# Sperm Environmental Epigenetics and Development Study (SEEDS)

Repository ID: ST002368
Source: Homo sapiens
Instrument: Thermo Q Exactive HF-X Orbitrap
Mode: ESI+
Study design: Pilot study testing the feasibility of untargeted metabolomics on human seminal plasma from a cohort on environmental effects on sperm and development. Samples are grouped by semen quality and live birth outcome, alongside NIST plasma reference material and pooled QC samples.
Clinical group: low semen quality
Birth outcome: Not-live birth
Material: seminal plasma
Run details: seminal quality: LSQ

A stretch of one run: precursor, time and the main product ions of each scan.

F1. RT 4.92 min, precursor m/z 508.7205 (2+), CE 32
|mass|abundance (%)|
|---:|---:|
|605.5332|9|
|596.6522|20|
|464.3003|24|
|327.1331|19|
|251.1484|15|
|226.1203|11|
|216.0957|10|
|201.1242|48|
|187.1457|10|
|181.6882|8|
|181.0594|22|
|156.0765|11|
|155.0825|8|
|154.0495|18|
|153.0679|9|
|136.0744|10|
|130.0503|14|
|129.1024|57|
|129.0669|9|
|122.0942|9|
|110.0720|100|
|105.0664|10|
|101.0710|32|
|88.0392|19|
|86.0964|84|
|84.0808|46|
|84.0446|75|
|72.0806|31|

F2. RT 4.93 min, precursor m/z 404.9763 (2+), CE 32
|mass|abundance (%)|
|---:|---:|
|532.8087|6|
|464.2716|6|
|455.2562|18|
|454.9259|25|
|449.5829|6|
|449.2502|8|
|416.9116|6|
|404.9771|16|
|400.7238|7|
|267.1092|7|
|255.1348|8|
|228.1427|6|
|227.1391|53|
|209.1287|13|
|186.0882|6|
|167.1177|7|
|166.0871|6|
|158.0925|9|
|156.0771|38|
|141.0653|7|
|129.1023|44|
|114.0552|14|
|112.1122|26|
|110.0715|100|
|88.0393|10|
|87.0555|8|
|86.0966|35|
|84.0809|32|

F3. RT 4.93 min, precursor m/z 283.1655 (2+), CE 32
|mass|abundance (%)|
|---:|---:|
|476.0678|9|
|410.2527|8|
|392.2366|7|
|301.0603|64|
|285.0101|91|
|283.1669|100|
|274.1627|21|
|268.9798|19|
|268.9213|16|
|267.0008|11|
|265.0236|14|
|260.6645|20|
|260.1623|84|
|251.6590|24|
|251.1558|54|
|242.1537|12|
|237.1598|11|
|228.6526|10|
|228.1535|36|
|222.9001|8|
|219.6488|6|
|219.1507|35|
|205.1529|13|
|156.0772|12|
|136.0747|7|
|110.0717|46|
|109.2666|6|
|74.2065|6|

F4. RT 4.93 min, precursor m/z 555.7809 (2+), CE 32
|mass|abundance (%)|
|---:|---:|
|897.4587|31|
|798.3606|15|
|692.3641|19|
|692.0324|19|
|686.3660|10|
|669.3269|11|
|659.3414|11|
|653.3307|10|
|555.7817|100|
|547.2690|13|
|449.2204|10|
|241.0838|10|
|229.1195|14|
|214.1184|31|
|201.1235|82|
|186.1236|92|
|169.0967|22|
|156.0775|30|
|147.0769|25|
|141.1025|25|
|130.0502|32|
|129.1032|17|
|127.0868|11|
|110.0716|80|
|88.0390|12|
|86.0964|31|
|84.0814|12|
|84.0448|47|

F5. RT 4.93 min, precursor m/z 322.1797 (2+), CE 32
|mass|abundance (%)|
|---:|---:|
|449.3396|22|
|406.2984|15|
|312.7156|14|
|308.9006|10|
|304.1911|79|
|303.7160|8|
|300.6855|21|
|300.1844|100|
|291.6648|9|
|244.1409|8|
|243.6416|45|
|222.6588|17|
|218.8671|10|
|215.9950|25|
|190.0863|11|
|185.9844|14|
|176.0926|10|
|166.1152|15|
|158.0829|13|
|120.0818|11|
|116.0707|9|
|112.0872|12|
|98.0961|20|
|86.0961|18|
|84.0811|11|
|84.0446|15|
|70.0657|18|
|69.0337|8|

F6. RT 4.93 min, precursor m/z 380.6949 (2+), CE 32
|mass|abundance (%)|
|---:|---:|
|456.7663|29|
|451.5671|17|
|257.7133|15|
|240.1425|15|
|234.8226|16|
|226.1181|24|
|201.1236|68|
|156.0787|15|
|147.0773|23|
|130.0651|90|
|129.1031|70|
|110.0710|82|
|101.0719|21|
|87.0559|16|
|86.0966|65|
|84.0806|40|
|84.0447|31|
|72.0887|20|
|72.0811|100|
|70.0650|25|
|70.0287|26|
|61.5739|17|
|60.8405|15|
|60.0444|16|
|59.1149|13|

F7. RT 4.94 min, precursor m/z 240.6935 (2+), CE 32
|mass|abundance (%)|
|---:|---:|
|423.3250|7|
|406.3025|3|
|405.3103|7|
|373.2883|3|
|352.2497|4|
|240.6929|8|
|232.1868|13|
|231.6883|33|
|228.9998|3|
|227.0241|3|
|223.6767|24|
|223.1752|100|
|222.6832|24|
|214.6717|9|
|214.1695|45|
|205.1642|3|
|200.1596|3|
|188.1370|5|
|179.1309|4|
|174.1393|8|
|167.1296|14|
|165.1335|11|
|158.1262|6|
|151.1169|4|
|112.1122|9|
|84.0808|5|
|72.0809|9|
|58.0654|12|

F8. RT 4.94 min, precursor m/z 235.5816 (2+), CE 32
|mass|abundance (%)|
|---:|---:|
|373.1415|8|
|355.1289|11|
|302.1024|10|
|284.0914|7|
|243.0299|10|
|235.5813|72|
|227.0673|8|
|226.5757|10|
|225.0195|13|
|213.0711|6|
|206.0636|8|
|199.5704|29|
|199.0737|27|
|190.5632|20|
|190.1225|12|
|187.5739|13|
|187.0734|100|
|178.5643|8|
|178.0688|31|
|169.5576|5|
|169.0636|8|
|163.0615|5|
|120.0812|7|
|114.0916|6|
|98.0227|7|
|90.0542|5|
|86.0961|20|
|84.0443|10|

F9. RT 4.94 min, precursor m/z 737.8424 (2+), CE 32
|mass|abundance (%)|
|---:|---:|
|1218.6156|3|
|947.4904|4|
|922.9095|3|
|922.4060|3|
|819.4355|4|
|737.8501|2|
|716.3366|41|
|715.8500|100|
|707.3361|2|
|706.8380|2|
|691.3367|7|
|609.8098|6|
|576.3123|7|
|565.3022|3|
|552.7975|2|
|552.2926|9|
|477.2429|4|
|385.1374|4|
|355.1647|3|
|244.1308|2|
|240.1362|3|
|226.1209|2|
|213.0867|7|
|185.0923|16|
|129.1023|7|
|128.0702|3|

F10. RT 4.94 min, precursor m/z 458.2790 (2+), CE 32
|mass|abundance (%)|
|---:|---:|
|802.4695|7|
|674.4213|4|
|673.4252|18|
|545.3340|12|
|458.2795|100|
|432.2447|9|
|401.7372|4|
|392.7310|4|
|371.2262|4|
|337.2147|7|
|333.1746|8|
|315.1658|11|
|243.1339|14|
|240.1342|9|
|215.1393|21|
|204.1342|29|
|186.1243|5|
|185.1650|6|
|147.1128|7|
|130.0867|7|
|129.1024|54|
|110.0716|7|
|102.0549|6|
|86.0965|82|
|84.0809|35|
|84.0445|5|
|72.0807|6|
|69.0700|5|

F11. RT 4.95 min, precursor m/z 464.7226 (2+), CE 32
|mass|abundance (%)|
|---:|---:|
|446.7162|12|
|441.7236|18|
|420.2726|20|
|419.8511|15|
|412.1807|22|
|361.2038|15|
|337.1524|20|
|240.1360|15|
|239.1535|16|
|233.1135|15|
|226.1185|33|
|187.0713|21|
|159.0766|42|
|156.0760|14|
|141.0657|36|
|129.1022|100|
|124.0403|13|
|118.0873|22|
|110.0722|74|
|102.0553|20|
|101.0706|17|
|96.0452|13|
|88.0395|17|
|86.0965|27|
|84.0810|59|
|84.0444|57|
|72.0808|70|
|70.0651|21|

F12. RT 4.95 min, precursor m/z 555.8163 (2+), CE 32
|mass|abundance (%)|
|---:|---:|
|897.4397|20|
|692.3615|17|
|692.0662|13|
|686.3604|11|
|659.3458|16|
|659.0249|15|
|655.0131|12|
|653.6682|11|
|653.3351|9|
|547.2772|10|
|241.0831|13|
|229.1185|21|
|214.1189|19|
|201.1235|100|
|186.1237|52|
|183.1135|11|
|169.0982|11|
|156.0775|21|
|147.0766|34|
|141.1022|22|
|130.0500|43|
|129.1025|22|
|110.0715|94|
|101.0712|20|
|88.0394|12|
|86.0963|38|
|84.0811|14|
|84.0444|62|

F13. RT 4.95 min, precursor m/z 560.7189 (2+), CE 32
|mass|abundance (%)|
|---:|---:|
|815.3034|4|
|814.3004|7|
|693.0136|8|
|692.6825|6|
|678.2850|10|
|539.2249|43|
|538.7238|100|
|530.2158|6|
|529.7202|6|
|474.6936|4|
|466.1898|8|
|465.6889|20|
|408.1761|5|
|399.1654|6|
|394.1778|7|
|378.1780|7|
|263.1505|19|
|262.1034|6|
|253.0940|8|
|235.1558|12|
|225.0973|4|
|164.0822|50|
|136.0878|51|
|130.0498|4|
|110.0714|87|
|95.0605|14|
|86.0964|4|
|84.0445|7|

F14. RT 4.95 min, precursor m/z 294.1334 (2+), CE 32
|mass|abundance (%)|
|---:|---:|
|294.1305|100|
|276.1230|93|
|266.1390|8|
|258.1119|7|
|248.1229|97|
|230.1160|5|
|212.1062|5|
|203.0903|5|
|190.0870|5|
|183.0846|38|
|182.0812|21|
|178.0866|8|
|174.0919|13|
|166.0870|7|
|166.0583|15|
|165.0550|12|
|145.0733|27|
|137.0792|34|
|136.0759|28|
|132.0810|19|
|131.0500|5|
|130.0656|12|
|120.0809|31|
|110.0720|5|
|91.0544|12|
|87.0312|6|
|85.0482|5|
|84.0446|16|

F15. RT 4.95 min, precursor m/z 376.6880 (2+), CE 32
|mass|abundance (%)|
|---:|---:|
|391.2056|16|
|367.0748|14|
|349.0693|78|
|331.0609|43|
|313.0502|19|
|277.1659|17|
|270.1072|22|
|265.1182|43|
|247.1021|14|
|241.0840|20|
|238.0374|17|
|225.0151|15|
|217.0820|22|
|164.0833|32|
|159.0755|26|
|156.0787|14|
|147.0764|37|
|136.0736|100|
|130.0496|64|
|129.1023|22|
|110.0717|43|
|107.0491|16|
|102.0550|80|
|86.0957|27|
|84.0805|20|
|84.0447|85|
|72.0810|22|
|56.0497|18|

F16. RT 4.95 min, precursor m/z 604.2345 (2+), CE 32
|mass|abundance (%)|
|---:|---:|
|722.0225|7|
|678.2716|8|
|582.7413|23|
|582.2412|63|
|559.3148|7|
|551.3040|9|
|550.9698|13|
|550.6392|13|
|529.7203|10|
|465.6891|13|
|301.1309|16|
|284.0990|7|
|263.1512|13|
|201.1234|19|
|195.0789|8|
|164.0814|31|
|147.0779|8|
|140.0698|10|
|136.0892|30|
|130.0502|9|
|129.1023|24|
|110.0717|100|
|102.0550|16|
|101.0708|9|
|95.0610|9|
|86.0967|27|
|84.0808|21|
|84.0444|24|

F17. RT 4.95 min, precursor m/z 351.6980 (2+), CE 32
|mass|abundance (%)|
|---:|---:|
|391.1890|6|
|351.6994|100|
|343.1866|10|
|342.6898|9|
|333.1341|8|
|295.1580|46|
|286.6425|9|
|286.1453|10|
|222.6578|8|
|209.1273|6|
|185.1656|11|
|171.1155|7|
|169.1021|5|
|166.1135|6|
|156.0768|12|
|129.1031|11|
|112.0859|6|
|110.0716|30|
|102.0543|21|
|95.0604|5|
|86.0958|22|
|84.0802|13|
|84.0445|35|
|72.0810|27|
|70.0647|17|

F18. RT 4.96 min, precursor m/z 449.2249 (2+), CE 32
|mass|abundance (%)|
|---:|---:|
|798.3823|4|
|742.3876|4|
|669.3303|6|
|449.2237|100|
|440.2075|8|
|426.2214|4|
|399.6934|6|
|384.6850|3|
|335.6708|4|
|335.1696|10|
|311.6581|4|
|311.1551|15|
|290.1453|5|
|267.1112|4|
|239.1505|4|
|229.1156|9|
|201.1231|15|
|183.1132|5|
|156.0768|31|
|129.1027|6|
|112.0877|4|
|110.0714|49|
|102.0548|6|
|86.0963|7|
|84.0811|8|
|84.0448|9|
|72.0809|53|
|70.0652|8|

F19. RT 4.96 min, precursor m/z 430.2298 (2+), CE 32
|mass|abundance (%)|
|---:|---:|
|760.3871|5|
|662.3180|7|
|661.3159|32|
|643.3022|3|
|533.2769|3|
|532.2724|14|
|433.2038|2|
|416.1779|4|
|385.2204|2|
|380.6941|2|
|287.1342|2|
|259.0921|3|
|241.1308|3|
|239.1504|4|
|229.1178|5|
|211.1081|3|
|201.1235|9|
|199.1442|24|
|183.1130|8|
|172.1525|4|
|171.1493|68|
|115.0868|4|
|112.0871|4|
|102.0549|3|
|84.0447|2|
|73.0845|2|
|72.0809|100|
|70.0652|4|

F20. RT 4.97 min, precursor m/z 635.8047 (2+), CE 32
|mass|abundance (%)|
|---:|---:|
|1058.5021|6|
|1057.4907|12|
|958.4304|9|
|941.4747|7|
|844.3955|3|
|843.3943|13|
|635.8065|100|
|627.3070|14|
|627.1142|3|
|626.7855|13|
|583.7796|6|
|583.2823|9|
|540.2728|4|
|539.7645|10|
|529.2516|7|
|486.2710|5|
|330.1400|3|
|313.1888|3|
|239.1506|5|
|225.0985|3|
|214.1187|23|
|193.0834|3|
|186.1238|56|
|169.0976|11|
|141.1023|12|
|129.1026|5|
|127.0869|8|
|110.0714|50|

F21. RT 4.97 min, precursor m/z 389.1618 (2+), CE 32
|mass|abundance (%)|
|---:|---:|
|435.3222|8|
|382.8848|28|
|382.5594|20|
|311.0753|8|
|286.6953|19|
|277.6898|9|
|264.1753|7|
|240.0985|18|
|212.1031|9|
|186.1259|9|
|159.0924|21|
|156.0763|15|
|150.0586|19|
|147.0757|15|
|130.0680|8|
|130.0496|17|
|129.1024|38|
|129.0657|20|
|110.0717|100|
|106.0499|24|
|102.0549|9|
|101.0704|8|
|88.0393|8|
|87.0557|11|
|84.0808|33|
|84.0445|52|
|72.0807|20|
|60.0444|18|

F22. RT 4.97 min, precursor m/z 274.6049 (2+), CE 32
|mass|abundance (%)|
|---:|---:|
|305.0789|6|
|274.6049|84|
|266.0890|9|
|265.6000|10|
|260.9015|6|
|259.6014|18|
|252.5985|21|
|252.0940|100|
|247.1066|41|
|246.0957|8|
|243.0883|24|
|237.5911|16|
|237.0893|71|
|202.0874|9|
|197.0472|9|
|188.5456|8|
|167.0338|12|
|153.0653|7|
|140.0024|14|
|136.0757|92|
|132.1017|19|
|121.0292|12|
|114.0919|6|
|107.0491|81|
|86.0964|40|
|85.0285|9|
|84.0815|6|
|84.0442|32|

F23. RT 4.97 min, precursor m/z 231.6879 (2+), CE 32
|mass|abundance (%)|
|---:|---:|
|223.1755|7|
|217.9543|6|
|216.9197|3|
|214.1696|3|
|213.9586|3|
|201.9218|4|
|199.9444|4|
|198.9850|3|
|188.9278|2|
|183.9115|13|
|173.0809|17|
|144.1040|2|
|143.0699|5|
|136.9049|2|
|119.0784|4|
|118.0753|100|
|117.0741|73|
|116.0707|78|
|88.1039|11|
|87.1001|32|
|86.0965|72|
|85.0284|45|
|84.0447|3|
|72.0802|3|
|71.0685|3|
|70.0652|10|
|60.0808|5|

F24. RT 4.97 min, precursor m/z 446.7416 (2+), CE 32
|mass|abundance (%)|
|---:|---:|
|555.8079|11|
|555.3029|23|
|358.1611|10|
|243.1357|17|
|233.1158|10|
|215.1397|51|
|214.1192|18|
|204.0991|37|
|201.1232|69|
|187.0726|13|
|186.1247|32|
|186.0892|14|
|183.1143|14|
|156.0777|14|
|145.0612|19|
|141.1032|15|
|130.0505|10|
|129.1026|100|
|110.0714|87|
|102.0553|17|
|101.0710|21|
|88.0399|16|
|87.0554|15|
|86.0967|63|
|84.0809|77|
|84.0446|51|
|72.0808|32|
|70.0655|43|

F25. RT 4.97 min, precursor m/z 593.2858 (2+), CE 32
|mass|abundance (%)|
|---:|---:|
|587.3043|15|
|586.9658|19|
|586.6541|13|
|584.2927|10|
|581.3075|10|
|555.9264|8|
|544.7914|8|
|505.7900|13|
|462.2814|8|
|460.2772|9|
|421.7246|14|
|253.0923|10|
|201.1238|11|
|195.0900|8|
|187.1410|7|
|156.0776|10|
|147.0767|7|
|136.0757|13|
|132.0748|7|
|129.1022|40|
|111.0744|6|
|110.0715|100|
|101.0711|18|
|88.0398|8|
|87.0558|11|
|86.0965|38|
|84.0806|45|
|84.0444|32|

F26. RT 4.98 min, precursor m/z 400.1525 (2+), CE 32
|mass|abundance (%)|
|---:|---:|
|493.2401|18|
|492.7398|26|
|483.7318|8|
|443.7036|10|
|443.2054|21|
|426.2195|10|
|394.2042|21|
|390.6880|8|
|388.8485|15|
|388.5166|22|
|386.0717|12|
|378.6842|9|
|368.0578|13|
|251.1405|8|
|201.1231|11|
|186.1238|48|
|169.0968|14|
|156.0772|11|
|152.0704|8|
|141.1025|12|
|136.0762|11|
|127.0866|15|
|110.0714|100|
|102.0548|11|
|87.0558|12|
|84.0805|11|
|84.0447|14|
|72.0808|75|

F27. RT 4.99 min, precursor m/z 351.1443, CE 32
|mass|abundance (%)|
|---:|---:|
|351.1442|100|
|333.1335|4|
|295.1565|1|
|84.0443|1|

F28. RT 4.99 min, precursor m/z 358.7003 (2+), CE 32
|mass|abundance (%)|
|---:|---:|
|617.3264|6|
|519.2587|6|
|518.2574|28|
|404.2319|4|
|403.2297|28|
|389.2149|3|
|287.1349|8|
|274.1877|11|
|256.1768|2|
|239.1510|5|
|215.1020|3|
|199.1444|12|
|187.1079|9|
|175.1193|3|
|172.1523|3|
|171.1492|48|
|115.0868|3|
|112.0870|3|
|110.0713|2|
|73.0844|3|
|72.0808|100|
|70.0652|5|
|55.0545|6|

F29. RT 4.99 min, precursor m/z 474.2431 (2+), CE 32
|mass|abundance (%)|
|---:|---:|
|474.2457|97|
|465.7387|41|
|465.2378|100|
|452.7283|10|
|452.2309|27|
|443.2305|13|
|434.2177|7|
|420.2242|5|
|417.7017|5|
|409.1964|8|
|408.6967|25|
|395.6879|5|
|351.6983|13|
|287.1779|12|
|230.6341|7|
|222.6563|10|
|175.1190|5|
|166.1139|7|
|141.0663|6|
|129.1027|14|
|112.0869|7|
|110.0718|26|
|102.0553|7|
|86.0964|15|
|84.0812|11|
|84.0444|13|
|72.0808|8|
|70.0653|14|

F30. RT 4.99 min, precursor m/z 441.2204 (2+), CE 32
|mass|abundance (%)|
|---:|---:|
|860.4518|3|
|859.4463|10|
|512.2888|6|
|511.9606|5|
|511.6229|14|
|506.2736|6|
|441.2210|100|
|429.4689|4|
|377.2026|4|
|376.6980|6|
|229.1227|3|
|201.1234|29|
|199.1453|6|
|183.1133|4|
|171.1495|7|
|158.0930|4|
|156.1027|3|
|141.1018|4|
|129.1026|15|
|110.0715|38|
|88.0394|11|
|87.0557|5|
|86.0966|22|
|84.0808|15|
|84.0444|9|
|72.0809|10|
|70.0653|7|
|70.0285|3|
